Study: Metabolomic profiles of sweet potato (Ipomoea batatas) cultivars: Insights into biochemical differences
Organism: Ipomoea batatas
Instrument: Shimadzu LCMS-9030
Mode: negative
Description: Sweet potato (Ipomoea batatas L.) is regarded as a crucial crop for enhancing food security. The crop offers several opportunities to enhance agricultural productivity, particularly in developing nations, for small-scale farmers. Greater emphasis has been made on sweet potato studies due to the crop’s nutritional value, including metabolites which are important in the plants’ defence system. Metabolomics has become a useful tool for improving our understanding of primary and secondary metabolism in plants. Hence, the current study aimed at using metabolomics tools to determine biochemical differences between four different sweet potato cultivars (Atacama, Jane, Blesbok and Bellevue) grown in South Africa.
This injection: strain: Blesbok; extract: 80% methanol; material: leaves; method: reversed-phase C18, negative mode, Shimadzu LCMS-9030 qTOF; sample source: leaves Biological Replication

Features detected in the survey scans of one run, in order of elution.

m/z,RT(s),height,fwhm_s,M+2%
556.6895,451,1.9e3,6,-
556.4959,451,1.9e3,5,-
555.9200,451,1.7e3,4,-
556.0084,451,1.4e3,2,-
481.4875,451,1.3e3,2,-
556.5275,451,2.4e3,2,-
482.3843,451,1.9e3,2,-
446.0470,451,1.2e3,1,-
481.5417,451,1.1e3,2,-
555.8749,452,2.0e3,3,-
555.6608,452,1.9e3,1,-
557.9099,452,9.8e2,2,-
445.4174,452,8.9e2,2,-
555.5238,452,2.2e3,2,-
556.1104,452,2.0e3,1,-
556.5370,452,1.6e3,2,-
557.0017,452,1.5e3,10,-
557.8107,452,1.3e3,2,-
445.9885,452,8.1e2,2,-
635.2528,452,2.6e3,6,-
445.8057,452,1.7e3,2,-
555.7343,452,1.5e3,2,-
555.9751,452,2.0e3,2,-
482.3611,452,1.5e3,1,-
447.3407,452,9.2e2,2,-
446.0664,452,8.6e2,4,-
556.0793,452,2.3e3,4,-
572.2938,453,2.0e3,9,-
445.9500,453,2.2e3,2,-
556.8364,453,1.6e3,4,-
446.0970,453,1.5e3,4,-
556.0460,453,1.4e3,2,-
556.1517,453,3.1e3,4,-
353.2493,453,2.0e3,5,-
445.8229,453,1.8e3,3,-
445.7273,453,1.1e3,2,-
556.2020,453,2.1e3,2,-
556.0943,453,2.1e3,8,-
445.7882,453,1.1e3,2,-
556.1176,454,2.0e3,2,-
555.0772,454,1.5e3,4,-
613.2453,454,9.2e2,8,-
445.9626,454,2.1e3,2,-
556.8599,454,1.6e3,4,-
445.7629,454,1.3e3,2,-
555.7145,454,1.1e3,2,-
557.5463,454,8.7e2,8,-
555.8553,454,1.4e3,3,-
581.2108,454,2.3e3,5,-
565.1938,454,1.3e3,16,-
555.7236,454,1.0e3,2,-
557.1917,454,1.0e3,5,-
555.5476,455,3.0e3,1,-
556.5390,455,1.8e3,1,-
691.2605,455,1.5e3,15,-
556.4056,455,2.5e3,5,-
556.1777,455,1.8e3,1,-
445.8956,455,1.6e3,3,-
555.6863,455,1.1e3,4,-
445.5708,455,9.4e2,2,-
555.9753,455,2.0e3,2,-
445.7920,455,2.0e3,2,-
445.8681,455,1.7e3,3,-
445.1986,455,1.2e3,2,-
555.5718,455,1.1e3,3,-
649.1984,455,1.1e3,10,-
445.7125,455,2.3e3,2,-
607.2571,455,1.2e3,6,-
625.2744,455,1.1e3,15,-
555.8503,455,1.0e3,3,-
508.2770,456,1.9e3,7,-
327.1834,456,1.8e3,9,-
555.8758,456,1.7e3,1,-
399.1349,456,1.5e3,4,-
446.0346,456,8.9e2,4,-
482.3793,456,1.7e3,2,-
429.1604,456,1.1e3,5,-
557.8606,456,1.0e3,3,-
565.1411,456,8.8e2,2,-
446.3221,456,8.7e2,1,-
445.5781,456,1.8e3,2,-
528.1597,456,1.3e3,3,-
556.5181,456,1.2e3,2,-
481.9375,456,1.2e3,2,-
446.1099,456,1.0e3,3,-
661.3980,456,9.8e2,6,-
482.3883,456,2.2e3,3,-
400.1305,456,2.0e3,4,-
445.4634,456,1.9e3,4,-
481.7326,456,1.4e3,2,-
555.5101,456,1.2e3,3,-
445.5104,456,1.1e3,1,-
279.2331,457,2.3e3,6,-
556.4628,457,1.1e3,2,-
481.9877,457,1.0e3,2,-
445.6822,457,1.8e3,3,-
445.5028,457,1.3e3,1,-
555.5595,457,1.2e3,4,-
555.6331,457,1.0e3,4,-
445.7735,457,9.6e2,3,-
393.1721,457,9.5e2,11,-
482.8865,457,8.8e2,10,-
555.7188,457,1.5e3,2,-
555.8229,457,1.5e3,4,-
555.9876,457,1.4e3,2,-
483.1627,457,8.3e2,11,-
427.1645,457,2.5e3,7,-
481.9640,457,1.7e3,2,-
445.8266,457,1.6e3,1,-
482.5940,457,1.1e3,6,-
466.1669,457,1.1e3,8,-
555.0971,458,2.5e3,2,-
408.1615,458,1.9e3,9,-
555.5311,458,1.5e3,1,-
555.6071,458,1.5e3,4,-
564.1805,458,8.9e2,4,-
685.2212,458,8.7e2,8,-
481.7497,458,2.3e3,2,-
556.1189,458,2.0e3,2,-
481.8681,458,1.9e3,2,-
482.1412,458,1.3e3,2,-
556.9427,458,1.3e3,1,-
445.4375,458,1.1e3,2,-
556.2162,458,2.4e3,3,-
556.5365,458,1.3e3,2,-
927.5059,458,1.2e3,3,-
482.1741,458,9.6e2,3,-
446.0644,458,9.1e2,4,-
134.8943,458,2.3e3,13,-
557.1853,458,1.2e3,2,-
446.3877,458,1.1e3,2,-
556.9714,458,1.1e3,4,-
446.3434,458,1.5e3,2,-
555.9973,458,1.2e3,3,-
482.4673,458,1.1e3,2,-
481.5949,458,1.1e3,2,-
556.0840,458,9.5e2,2,-
482.7141,459,1.6e3,2,-
556.0165,459,1.5e3,2,-
555.5940,459,1.3e3,2,-
482.8565,459,1.1e3,6,-
482.2234,459,1.0e3,2,-
481.6664,459,9.8e2,5,-
963.5239,459,3.0e3,8,-
556.2334,459,1.2e3,2,-
445.3360,459,1.2e3,4,-
482.6746,459,1.1e3,4,-
651.2475,459,8.9e2,7,-
445.7595,459,8.8e2,3,-
445.5257,459,8.6e2,3,-
445.8992,459,8.5e2,1,-
446.3683,459,2.1e3,2,-
445.6745,459,1.7e3,3,-
556.4979,459,1.5e3,2,-
481.6359,459,1.1e3,2,-
482.1644,459,1.1e3,4,-
555.6994,459,9.8e2,1,-
482.3991,459,3.4e3,1,-
617.2333,459,2.1e3,7,-
481.4982,459,1.8e3,1,-
482.0883,459,1.1e3,3,-
482.1924,459,9.7e2,3,-
482.8020,460,1.8e3,2,-
556.0917,460,1.6e3,1,-
481.5461,460,1.5e3,5,-
482.7769,460,1.0e3,8,-
482.7019,460,1.0e3,4,-
635.1930,460,9.8e2,6,-
482.0607,460,9.4e2,3,-
481.8039,460,1.2e3,2,-
481.8450,460,1.2e3,1,-
481.5736,460,1.1e3,3,-
482.1177,460,8.5e2,3,-
557.1932,460,8.1e2,2,-
985.5064,460,1.6e3,8,-
555.5711,460,1.4e3,3,-
445.4344,460,1.2e3,3,-
556.4913,460,8.1e2,2,-
556.4452,460,1.7e3,4,-
481.7639,460,1.5e3,4,-
482.4920,460,8.9e2,2,-
555.5252,460,1.6e3,3,-
481.8629,460,1.3e3,2,-
481.1830,460,1.2e3,2,-
481.9834,460,1.1e3,2,-
482.7237,460,1.1e3,9,-
483.1271,460,1.0e3,7,-
481.6154,461,1.2e3,1,-
473.3076,461,8.8e2,7,-
556.4104,461,2.0e3,4,-
556.2051,461,1.7e3,2,-
482.4155,461,1.6e3,2,-
481.7304,461,1.6e3,4,-
482.1368,461,9.7e2,4,-
555.9109,461,8.5e2,3,-
453.2823,461,1.0e3,10,-
556.1088,461,1.7e3,2,-
555.8151,461,1.1e3,2,-
555.3995,461,1.3e3,9,-
481.8199,461,9.7e2,2,-
555.1982,462,2.4e3,2,-
482.3713,462,2.1e3,3,-
965.5386,462,1.8e3,5,-
482.5651,462,8.8e2,10,-
482.3846,462,2.0e3,3,-
987.5201,462,9.6e2,5,-
481.1525,462,1.3e3,2,-
277.1507,462,1.0e3,2,-
446.3731,462,9.7e2,2,-
481.7563,462,9.6e2,3,-
483.7572,462,9.1e2,5,-
481.6236,462,8.5e2,1,-
556.0426,462,1.1e3,2,-
481.9392,462,1.0e3,3,-
481.4698,463,1.4e3,1,-
483.7302,463,1.2e3,2,-
619.2487,463,9.1e2,9,-
484.1443,463,8.9e2,2,-
483.9319,463,8.3e2,2,-
481.9027,463,1.4e3,3,-
555.7824,463,1.2e3,3,-
484.4177,463,1.0e3,2,-
966.5425,463,9.0e2,5,-
481.6501,463,8.2e2,2,-
582.1871,463,3.2e3,10,-
481.2145,463,1.0e3,2,-
482.9211,463,8.9e2,7,-
482.3537,463,8.3e2,2,-
583.1964,463,3.3e3,6,-
582.4181,463,1.3e3,1,-
555.9585,463,1.1e3,1,-
481.4602,463,9.4e2,5,-
556.1772,463,1.4e3,2,-
445.3439,463,1.2e3,3,-
481.9844,463,9.3e2,2,-
556.1525,464,1.3e3,2,-
555.5204,464,1.6e3,1,-
483.7862,464,1.2e3,2,-
717.2771,464,1.1e3,8,-
556.4312,464,1.6e3,1,-
582.0760,464,1.1e3,3,-
651.2894,464,9.7e2,7,-
481.5217,464,8.8e2,3,-
583.4294,464,8.4e2,2,-
582.2597,464,8.1e2,3,-
559.3075,465,1.0e3,1,-
555.1667,465,2.1e3,2,-
581.5712,465,1.6e3,2,-
483.4262,465,1.6e3,5,-
481.7747,465,1.1e3,1,-
582.8580,465,9.5e2,4,-
484.3900,465,8.4e2,4,-
582.1541,465,1.8e3,2,-
650.2923,465,1.7e3,8,-
582.4539,465,2.2e3,3,-
482.3902,465,1.9e3,1,-
481.5906,466,8.3e2,2,-
582.8918,466,1.2e3,2,-
581.1091,466,1.0e3,4,-
838.4885,466,1.7e3,16,-
581.5388,466,1.2e3,1,-
555.1939,466,1.0e3,2,-
659.4672,466,8.7e2,16,-
457.3728,467,1.2e3,9,-
313.2389,467,9.7e2,3,-
533.2894,467,8.2e2,8,-
409.2365,467,2.4e3,16,-
837.4850,468,3.2e3,17,-
615.2934,468,2.2e3,5,-
445.3588,468,1.8e3,1,-
555.4177,468,1.7e3,2,-
582.4724,468,1.4e3,1,-
481.3628,468,1.0e3,3,-
582.4134,468,8.9e2,4,-
384.1618,468,1.6e3,8,-
552.2647,468,1.1e3,10,-
582.9401,468,1.0e3,4,-
447.3776,468,2.8e3,2,-
356.1614,468,2.2e3,3,-
584.2042,468,8.1e2,4,-
403.1646,469,2.2e3,4,-
405.1603,469,1.1e3,4,-
483.3788,469,9.2e2,5,-
447.8076,469,2.0e3,1,-
447.4885,469,1.2e3,1,-
549.3112,469,2.6e3,11,-
442.1667,469,1.1e3,5,-
581.5705,469,1.0e3,2,-
583.4364,469,9.8e2,2,-
374.1328,470,3.3e3,6,40
337.2056,470,2.7e3,4,-
255.2330,470,8.7e2,4,-
651.2154,470,1.3e3,7,-
582.1872,470,1.1e3,2,-
449.7559,470,1.0e3,1,-
447.1658,470,1.3e3,2,-
786.4157,470,8.4e2,5,-
505.2106,471,2.0e3,19,-
547.4331,471,1.8e3,2,-
134.8943,471,1.8e3,6,-
447.5676,471,1.7e3,3,-
953.5156,471,1.2e3,6,-
532.2292,471,1.2e3,6,-
581.4301,471,2.4e3,2,-
601.1865,471,2.3e3,8,-
421.3398,471,9.2e2,1,-
447.9412,471,3.0e3,2,-
567.2118,471,1.3e3,9,-
507.2095,471,9.7e2,11,-
582.1489,471,1.6e3,4,-
647.2308,471,1.2e3,13,-
587.1709,472,1.5e3,11,-
448.1643,472,2.5e3,16,-
449.1426,472,1.4e3,13,-
447.1474,472,1.3e3,2,-
448.7406,472,2.9e3,16,-
448.8227,472,2.4e3,17,-
449.1194,472,2.3e3,15,-
445.3289,472,1.6e3,6,-
653.3027,472,9.9e2,6,-
448.1430,472,3.4e3,8,-
448.5906,472,2.8e3,17,-
449.6617,472,1.7e3,16,-
546.1768,472,1.4e3,16,-
584.2311,472,1.3e3,7,-
602.1890,472,1.1e3,7,-
581.4130,472,9.7e2,5,-
995.5662,472,9.0e2,10,-
449.2243,473,1.6e3,17,-
583.1982,473,1.6e3,1,-
448.9912,473,1.5e3,17,-
530.1753,473,2.5e3,18,-
449.6309,473,1.7e3,18,-
985.4820,473,1.4e3,11,-
449.7402,473,1.1e3,5,-
615.1662,473,1.1e3,9,-
448.1910,473,3.4e3,14,-
448.9387,473,1.3e3,13,-
449.7785,473,9.0e2,15,-
547.4264,473,1.3e3,4,-
546.2331,473,9.7e2,11,-
448.8567,473,2.4e3,13,-
479.2997,473,1.4e3,13,-
450.5018,473,8.7e2,6,-
448.6186,474,3.1e3,18,-
448.5657,474,2.0e3,18,-
449.0555,474,1.8e3,18,-
421.4718,474,1.6e3,2,-
450.0685,474,1.2e3,14,-
449.5435,474,1.0e3,17,-
448.3407,474,2.4e3,17,-
448.4873,474,1.6e3,9,-
421.3320,474,1.1e3,5,-
422.1702,474,8.1e2,2,-
545.1834,474,2.5e3,10,-
448.6912,474,2.8e3,17,-
422.3627,474,1.8e3,2,-
550.1815,474,1.6e3,12,-
449.3925,474,1.4e3,8,-
421.4304,474,1.0e3,4,-
449.6012,475,1.6e3,11,-
421.6648,475,1.5e3,2,-
449.3682,475,1.4e3,7,-
421.5935,475,1.3e3,1,-
450.1374,475,1.1e3,17,-
450.0353,475,1.0e3,16,-
448.0400,475,3.4e3,17,-
448.1158,475,3.0e3,8,-
448.4411,475,2.4e3,1,-
421.5189,475,9.7e2,2,-
448.5133,475,2.6e3,19,-
445.3439,475,1.2e3,2,-
449.6907,475,1.3e3,15,-
448.9632,475,1.2e3,14,-
422.1790,476,1.3e3,1,-
449.7589,476,1.2e3,3,24
184.9815,476,8.9e2,3,-
421.9304,476,8.6e2,2,-
447.9181,476,3.4e3,16,-
448.0878,476,3.2e3,13,-
421.7593,476,1.8e3,1,-
448.8870,476,1.7e3,17,-
449.8043,476,9.3e2,16,-
448.4130,476,3.1e3,16,-
421.7775,476,1.2e3,1,-
422.0602,476,9.9e2,2,-
422.8950,476,8.7e2,1,-
421.6393,476,8.3e2,1,-
422.5886,476,1.0e3,4,-
422.7078,476,9.7e2,2,-
421.4718,476,9.6e2,2,-
445.3796,476,9.4e2,1,-
551.1771,476,9.2e2,7,-
449.5881,476,8.9e2,2,-
448.6659,477,2.8e3,17,-
447.6207,477,2.5e3,16,-
448.7172,477,2.8e3,17,-
421.6628,477,1.2e3,4,-
545.2298,477,3.4e3,11,-
447.6376,477,2.8e3,15,-
